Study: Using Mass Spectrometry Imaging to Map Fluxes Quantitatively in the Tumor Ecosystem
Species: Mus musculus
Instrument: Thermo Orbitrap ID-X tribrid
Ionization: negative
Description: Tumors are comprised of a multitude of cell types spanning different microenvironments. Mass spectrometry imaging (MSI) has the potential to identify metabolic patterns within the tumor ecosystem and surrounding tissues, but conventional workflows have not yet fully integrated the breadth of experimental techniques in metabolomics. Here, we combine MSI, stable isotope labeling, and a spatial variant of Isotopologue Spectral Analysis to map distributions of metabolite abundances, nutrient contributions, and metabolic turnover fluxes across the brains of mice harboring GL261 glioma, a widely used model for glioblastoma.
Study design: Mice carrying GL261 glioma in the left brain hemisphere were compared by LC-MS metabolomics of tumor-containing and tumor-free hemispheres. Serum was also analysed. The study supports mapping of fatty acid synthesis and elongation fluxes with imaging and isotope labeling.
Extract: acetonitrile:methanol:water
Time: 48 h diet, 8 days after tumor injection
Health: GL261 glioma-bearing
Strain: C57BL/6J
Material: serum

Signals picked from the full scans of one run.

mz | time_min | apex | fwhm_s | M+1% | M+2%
178.817 | 3.72 | 8.2e3 | 23 | - | -
180.813 | 3.72 | 6.2e3 | 21 | - | -
223.798 | 3.72 | 4.8e3 | 19 | - | -
276.935 | 3.72 | 4.5e3 | 21 | - | -
221.801 | 3.72 | 4.2e3 | 17 | - | -
198.956 | 3.72 | 3.6e3 | 32 | - | -
338.898 | 3.72 | 3.4e3 | 17 | - | -
225.796 | 3.72 | 3.2e3 | 11 | - | -
96.977 | 3.76 | 2.7e4 | 63 | - | -
165.077 | 3.76 | 1.6e4 | 15 | - | -
108.020 | 3.76 | 1.5e4 | 9 | - | -
142.919 | 3.76 | 8.7e3 | 13 | - | -
180.814 | 3.76 | 5.9e3 | 15 | - | -
226.083 | 3.76 | 4.8e3 | 15 | - | -
132.931 | 3.76 | 3.6e3 | 29 | - | -
125.901 | 3.79 | 8.1e4 | 11 | - | -
176.817 | 3.79 | 1.2e4 | 23 | - | -
226.086 | 3.79 | 3.3e3 | 11 | - | -
91.023 | 3.83 | 1.2e5 | 15 | - | -
178.816 | 3.83 | 2.1e4 | 21 | - | -
255.227 | 3.83 | 1.1e4 | 35 | - | -
176.819 | 3.83 | 8.7e3 | 15 | - | -
288.912 | 3.83 | 6.7e3 | 23 | - | -
269.251 | 3.83 | 6.2e3 | 50 | - | -
151.021 | 3.83 | 5.5e3 | 21 | - | -
255.223 | 3.83 | 3.3e3 | 17 | - | -
158.128 | 3.83 | 2.7e3 | 15 | - | -
230.953 | 3.86 | 4.0e4 | 15 | 6 | -
272.947 | 3.86 | 1.1e4 | 17 | - | -
173.008 | 3.86 | 4.5e3 | 23 | - | -
208.940 | 3.86 | 3.8e3 | 19 | - | -
318.983 | 3.86 | 3.2e3 | 40 | - | -
324.992 | 3.86 | 2.7e3 | 23 | - | -
232.951 | 3.90 | 4.5e4 | 15 | 8 | -
155.002 | 3.90 | 2.5e4 | 65 | - | -
130.932 | 3.90 | 1.0e4 | 10 | - | -
325.042 | 3.90 | 5.8e3 | 13 | - | -
362.114 | 3.90 | 4.3e3 | 15 | - | -
325.045 | 3.90 | 3.9e3 | 10 | - | -
330.998 | 3.90 | 3.8e3 | 42 | - | -
428.966 | 3.90 | 3.4e3 | 17 | - | -
257.243 | 3.90 | 3.3e3 | 29 | - | -
91.031 | 3.93 | 1.0e5 | 15 | - | -
303.060 | 3.93 | 2.0e4 | 13 | 16 | -
241.220 | 3.93 | 1.4e4 | 23 | - | -
109.023 | 3.93 | 5.2e3 | 23 | - | -
96.978 | 3.93 | 4.1e3 | 19 | - | -
98.956 | 3.93 | 4.0e3 | 27 | - | -
288.008 | 3.93 | 3.9e3 | 19 | - | -
133.016 | 3.93 | 3.5e3 | 25 | - | -
231.956 | 3.93 | 3.3e3 | 17 | - | -
167.838 | 3.93 | 3.3e3 | 15 | - | -
126.031 | 3.93 | 3.1e3 | 17 | - | -
331.000 | 3.93 | 2.7e3 | 37 | - | -
208.987 | 3.97 | 9.1e3 | 19 | - | -
151.035 | 3.97 | 7.1e3 | 15 | - | -
151.033 | 3.97 | 5.6e3 | 19 | - | -
108.023 | 3.97 | 5.0e3 | 13 | - | -
228.000 | 3.97 | 4.3e3 | 15 | - | -
229.003 | 3.97 | 3.5e3 | 11 | - | -
151.018 | 3.97 | 2.8e3 | 13 | - | -
151.022 | 4.00 | 2.3e4 | 19 | - | -
152.023 | 4.00 | 2.2e4 | 21 | 17 | -
116.072 | 4.00 | 7.1e3 | 23 | - | -
288.004 | 4.00 | 6.2e3 | 27 | - | -
214.024 | 4.04 | 2.0e4 | 15 | 13 | -
103.040 | 4.04 | 1.5e4 | 8 | - | -
136.893 | 4.04 | 1.3e4 | 52 | - | -
75.962 | 4.04 | 6.9e3 | 8 | - | -
159.068 | 4.04 | 2.7e3 | 17 | - | -
305.029 | 4.04 | 2.7e3 | 15 | - | -
151.030 | 4.07 | 6.6e4 | 27 | 7 | 7
151.030 | 4.07 | 4.4e4 | 25 | 10 | 11
214.022 | 4.07 | 2.4e4 | 17 | 11 | -
178.072 | 4.07 | 2.4e4 | 14 | - | -
151.031 | 4.07 | 2.2e4 | 23 | 20 | 21
185.024 | 4.07 | 1.5e4 | 25 | - | -
151.033 | 4.07 | 1.1e4 | 25 | - | -
178.074 | 4.07 | 1.1e4 | 12 | - | -
154.045 | 4.07 | 1.0e4 | 12 | - | -
116.072 | 4.07 | 9.2e3 | 27 | - | -
188.006 | 4.07 | 7.1e3 | 21 | - | -
77.970 | 4.07 | 6.6e3 | 25 | - | -
87.009 | 4.07 | 5.8e3 | 19 | - | -
274.061 | 4.07 | 3.9e3 | 16 | - | -
176.093 | 4.07 | 3.5e3 | 10 | - | -
188.033 | 4.07 | 3.4e3 | 19 | - | -
153.999 | 4.07 | 2.8e3 | 23 | - | -
125.900 | 4.11 | 8.1e4 | 35 | - | -
115.076 | 4.11 | 5.3e3 | 25 | - | -
152.049 | 4.11 | 5.0e3 | 21 | - | -
102.056 | 4.11 | 4.7e3 | 33 | - | -
419.107 | 4.11 | 4.2e3 | 12 | - | -
94.925 | 4.11 | 3.6e3 | 12 | - | -
190.041 | 4.11 | 3.5e3 | 23 | - | -
171.066 | 4.11 | 2.7e3 | 67 | - | -
185.022 | 4.14 | 4.3e4 | 14 | - | -
506.167 | 4.14 | 2.1e4 | 12 | 35 | 19
187.019 | 4.14 | 1.4e4 | 14 | - | -
420.129 | 4.14 | 9.0e3 | 12 | - | -
